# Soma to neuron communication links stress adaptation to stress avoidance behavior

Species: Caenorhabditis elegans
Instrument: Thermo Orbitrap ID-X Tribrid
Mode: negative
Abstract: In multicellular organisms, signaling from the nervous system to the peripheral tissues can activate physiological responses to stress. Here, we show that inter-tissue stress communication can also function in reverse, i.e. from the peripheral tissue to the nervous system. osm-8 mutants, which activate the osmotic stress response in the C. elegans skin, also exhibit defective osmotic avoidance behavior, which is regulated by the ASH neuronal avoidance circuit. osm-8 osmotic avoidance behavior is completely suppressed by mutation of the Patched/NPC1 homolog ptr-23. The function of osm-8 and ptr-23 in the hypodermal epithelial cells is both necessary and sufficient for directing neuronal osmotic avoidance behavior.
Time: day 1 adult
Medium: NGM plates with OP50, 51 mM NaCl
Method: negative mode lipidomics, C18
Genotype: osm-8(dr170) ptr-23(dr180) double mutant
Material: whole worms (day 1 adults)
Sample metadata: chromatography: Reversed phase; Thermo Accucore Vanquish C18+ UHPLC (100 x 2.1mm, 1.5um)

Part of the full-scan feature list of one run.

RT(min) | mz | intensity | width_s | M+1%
4.88 | 271.082 | 1.6e5 | 14 | -
4.88 | 305.160 | 1.6e5 | 72 | -
4.88 | 489.270 | 1.6e5 | 63 | -
4.88 | 433.112 | 1.6e5 | 6 | -
4.88 | 432.113 | 1.6e5 | 6 | -
4.88 | 429.213 | 1.5e5 | 73 | -
4.88 | 491.249 | 1.5e5 | 43 | -
4.88 | 321.155 | 1.5e5 | 72 | -
4.88 | 395.192 | 1.4e5 | 11 | -
4.88 | 303.108 | 1.4e5 | 14 | -
4.88 | 449.239 | 1.4e5 | 20 | -
4.88 | 457.208 | 1.4e5 | 15 | -
4.88 | 465.234 | 1.3e5 | 14 | -
4.88 | 390.185 | 1.2e5 | 12 | -
4.88 | 451.218 | 1.2e5 | 14 | -
4.88 | 808.476 | 1.2e5 | 11 | -
4.88 | 485.239 | 1.1e5 | 14 | -
4.88 | 385.150 | 1.1e5 | 11 | -
4.88 | 418.216 | 1.1e5 | 9 | -
4.88 | 830.518 | 1.1e5 | 56 | -
4.88 | 453.234 | 1.1e5 | 14 | -
4.88 | 437.239 | 1.1e5 | 14 | -
4.88 | 487.291 | 1.0e5 | 17 | -
4.88 | 509.260 | 1.0e5 | 12 | -
4.88 | 257.066 | 1.0e5 | 9 | -
4.88 | 435.114 | 1.0e5 | 6 | -
4.88 | 820.534 | 1.0e5 | 9 | -
4.88 | 901.541 | 9.8e4 | 15 | -
4.88 | 868.533 | 9.8e4 | 8 | -
4.88 | 325.129 | 9.7e4 | 14 | -
4.88 | 455.228 | 9.3e4 | 21 | -
4.88 | 469.229 | 9.3e4 | 12 | -
4.88 | 403.270 | 9.1e4 | 21 | -
4.88 | 559.276 | 9.0e4 | 11 | -
4.88 | 432.232 | 9.0e4 | 67 | -
4.88 | 575.307 | 8.9e4 | 49 | -
4.88 | 565.286 | 8.2e4 | 18 | -
4.88 | 429.176 | 8.2e4 | 20 | -
4.88 | 297.207 | 8.2e4 | 26 | -
4.88 | 334.159 | 8.2e4 | 21 | -
4.88 | 316.148 | 8.1e4 | 29 | -
4.88 | 531.245 | 7.9e4 | 125 | -
4.88 | 485.348 | 7.9e4 | 18 | -
4.88 | 515.358 | 7.6e4 | 8 | -
4.88 | 434.211 | 7.6e4 | 47 | -
4.88 | 257.212 | 7.4e4 | 37 | -
4.90 | 419.239 | 3.4e5 | 9 | -
4.90 | 331.176 | 3.1e5 | 29 | -
4.90 | 890.575 | 2.3e5 | 12 | 51
4.90 | 375.202 | 2.1e5 | 872 | 27
4.90 | 275.114 | 1.8e5 | 78 | -
4.90 | 432.193 | 1.7e5 | 8 | -
4.90 | 347.134 | 1.7e5 | 12 | -
4.90 | 413.181 | 1.4e5 | 11 | -
4.90 | 433.244 | 1.4e5 | 17 | -
4.90 | 493.265 | 1.4e5 | 17 | -
4.90 | 429.249 | 1.3e5 | 14 | -
4.90 | 373.223 | 1.3e5 | 23 | -
4.90 | 318.164 | 1.3e5 | 15 | -
4.90 | 391.161 | 1.2e5 | 20 | -
4.90 | 286.000 | 1.1e5 | 21 | -
4.90 | 261.134 | 1.1e5 | 32 | -
4.90 | 371.244 | 1.1e5 | 24 | -
4.90 | 493.426 | 1.0e5 | 32 | -
4.90 | 301.093 | 1.0e5 | 20 | -
4.90 | 561.291 | 9.0e4 | 15 | -
4.90 | 798.492 | 8.7e4 | 20 | -
4.90 | 467.410 | 8.5e4 | 35 | -
4.90 | 529.265 | 7.9e4 | 26 | -
4.90 | 441.285 | 7.7e4 | 12 | -
4.90 | 753.449 | 7.6e4 | 14 | -
4.90 | 818.518 | 6.9e4 | 43 | -
4.90 | 485.275 | 6.9e4 | 38 | -
4.90 | 478.237 | 6.9e4 | 14 | -
4.90 | 409.295 | 6.7e4 | 20 | -
4.90 | 551.271 | 6.4e4 | 43 | -
4.93 | 537.488 | 3.0e5 | 6 | -
4.93 | 714.531 | 1.8e5 | 8 | -
4.93 | 810.492 | 1.6e5 | 23 | -
4.93 | 527.358 | 8.7e4 | 17 | -
4.93 | 383.316 | 8.4e4 | 20 | -
4.93 | 427.233 | 7.0e4 | 79 | -
4.93 | 555.390 | 4.8e4 | 14 | -
4.95 | 491.359 | 2.0e5 | 6 | -
4.95 | 293.248 | 1.0e5 | 6 | -
4.95 | 902.554 | 8.7e4 | 35 | -
4.95 | 492.317 | 8.6e4 | 9 | -
4.95 | 439.379 | 7.8e4 | 18 | -
4.95 | 300.153 | 7.3e4 | 26 | -
4.95 | 375.238 | 6.8e4 | 66 | -
4.95 | 433.171 | 4.6e4 | 47 | -
4.98 | 445.254 | 2.3e5 | 6 | -
4.98 | 920.565 | 2.2e5 | 18 | 56
4.98 | 461.330 | 1.8e5 | 6 | -
4.98 | 288.292 | 1.4e5 | 9 | -
4.98 | 399.311 | 1.1e5 | 8 | -
4.98 | 762.492 | 8.3e4 | 9 | -
4.98 | 360.174 | 8.1e4 | 11 | -
4.98 | 507.281 | 7.1e4 | 49 | -
4.98 | 575.344 | 6.2e4 | 63 | -
4.98 | 393.176 | 5.9e4 | 46 | -
5.00 | 858.549 | 1.7e5 | 44 | 55
5.00 | 874.580 | 1.2e5 | 23 | 54
5.00 | 487.218 | 8.8e4 | 34 | -
5.00 | 272.122 | 7.7e4 | 75 | -
5.00 | 455.337 | 7.1e4 | 29 | -
5.00 | 832.533 | 6.9e4 | 11 | -
5.00 | 353.306 | 6.5e4 | 49 | -
5.00 | 369.228 | 5.3e4 | 44 | -
5.00 | 587.307 | 5.0e4 | 11 | -
5.00 | 441.213 | 4.9e4 | 20 | -
5.00 | 429.285 | 4.8e4 | 32 | -
5.00 | 427.270 | 4.5e4 | 76 | -
5.03 | 772.512 | 1.0e5 | 12 | -
5.03 | 754.466 | 6.5e4 | 9 | -
5.03 | 844.533 | 6.3e4 | 18 | -
5.03 | 454.398 | 4.9e4 | 21 | -
5.03 | 589.323 | 4.8e4 | 8 | -
5.05 | 788.507 | 1.4e5 | 15 | 34
5.05 | 509.170 | 6.0e4 | 6 | -
5.05 | 928.554 | 4.5e4 | 11 | -
5.08 | 341.306 | 1.3e5 | 9 | -
5.08 | 846.549 | 9.8e4 | 32 | -
5.08 | 892.533 | 7.1e4 | 8 | -
5.08 | 519.327 | 6.8e4 | 9 | -
5.11 | 381.207 | 9.3e4 | 15 | -
5.11 | 796.476 | 6.7e4 | 18 | -
5.11 | 339.254 | 4.7e4 | 38 | -
5.11 | 431.265 | 4.6e4 | 32 | -
5.13 | 872.565 | 3.6e5 | 26 | 47
5.13 | 480.346 | 1.5e5 | 6 | -
5.13 | 437.400 | 7.7e4 | 49 | -
5.16 | 882.549 | 3.5e5 | 9 | 52
5.16 | 866.554 | 7.9e4 | 14 | -
5.16 | 864.539 | 5.1e4 | 12 | -
5.18 | 834.550 | 1.4e5 | 15 | 58
5.18 | 930.570 | 7.9e4 | 21 | 52
5.18 | 916.591 | 4.5e4 | 6 | -
5.21 | 697.360 | 1.7e5 | 9 | 42
5.21 | 942.570 | 1.2e5 | 17 | 47
5.21 | 616.385 | 5.6e4 | 8 | -
5.23 | 766.529 | 3.1e5 | 6 | 45
5.23 | 389.267 | 1.7e5 | 8 | -
5.23 | 510.380 | 1.2e5 | 6 | -
5.23 | 325.275 | 8.5e4 | 11 | -
5.23 | 551.468 | 7.1e4 | 50 | -
5.23 | 361.296 | 5.9e4 | 30 | -
5.23 | 926.575 | 5.9e4 | 30 | -
5.26 | 519.245 | 1.7e5 | 15 | 31
5.26 | 501.234 | 1.4e5 | 18 | 32
5.26 | 728.547 | 1.1e5 | 8 | -
5.26 | 744.482 | 8.2e4 | 23 | -
5.26 | 919.552 | 7.0e4 | 15 | -
5.26 | 367.089 | 4.7e4 | 11 | -
5.26 | 855.558 | 4.6e4 | 6 | -
5.26 | 441.249 | 4.6e4 | 29 | -
5.31 | 351.251 | 3.5e5 | 8 | -
5.31 | 297.280 | 2.2e5 | 67 | -
5.31 | 842.517 | 6.1e4 | 14 | -
5.31 | 355.249 | 5.7e4 | 47 | -
5.31 | 816.539 | 5.4e4 | 41 | -
5.33 | 770.497 | 1.6e5 | 8 | 30
5.33 | 269.239 | 6.1e4 | 6 | -
5.36 | 856.534 | 9.7e4 | 11 | -
5.36 | 922.580 | 7.9e4 | 40 | -
5.36 | 369.155 | 6.5e4 | 76 | -
5.36 | 474.128 | 6.2e4 | 6 | -
5.36 | 776.507 | 5.9e4 | 20 | 67
5.36 | 479.250 | 5.2e4 | 44 | -
5.38 | 393.277 | 1.9e5 | 8 | -
5.38 | 894.549 | 1.5e5 | 9 | 41
5.38 | 403.306 | 1.2e5 | 8 | -
5.38 | 613.541 | 1.1e5 | 6 | -
5.38 | 641.572 | 8.6e4 | 6 | -
5.38 | 476.126 | 7.8e4 | 6 | -
5.38 | 413.254 | 5.2e4 | 46 | -
5.38 | 298.283 | 5.0e4 | 29 | -
5.38 | 535.239 | 4.6e4 | 23 | -
5.41 | 443.338 | 5.1e4 | 21 | -
5.41 | 515.359 | 4.5e4 | 6 | -
5.44 | 555.389 | 5.8e4 | 37 | -
5.44 | 510.171 | 4.4e4 | 6 | -
5.46 | 870.549 | 1.4e5 | 15 | -
5.46 | 854.554 | 6.9e4 | 44 | -
5.46 | 340.294 | 5.0e4 | 67 | -
5.49 | 880.570 | 2.0e5 | 8 | 42
5.49 | 878.554 | 1.7e5 | 14 | 62
5.49 | 760.516 | 1.3e5 | 8 | -
5.49 | 978.567 | 6.7e4 | 6 | -
5.49 | 357.264 | 5.4e4 | 63 | -
5.49 | 425.291 | 4.9e4 | 21 | -
5.51 | 722.503 | 2.5e5 | 6 | 35
5.51 | 856.512 | 1.6e5 | 8 | -
5.51 | 311.259 | 6.2e4 | 75 | -
5.51 | 904.592 | 4.6e4 | 12 | -
5.51 | 441.286 | 4.4e4 | 43 | -
5.54 | 541.375 | 4.5e4 | 9 | -
5.56 | 716.547 | 9.4e4 | 9 | -
5.56 | 295.228 | 5.7e4 | 50 | -
5.56 | 923.584 | 4.9e4 | 34 | -
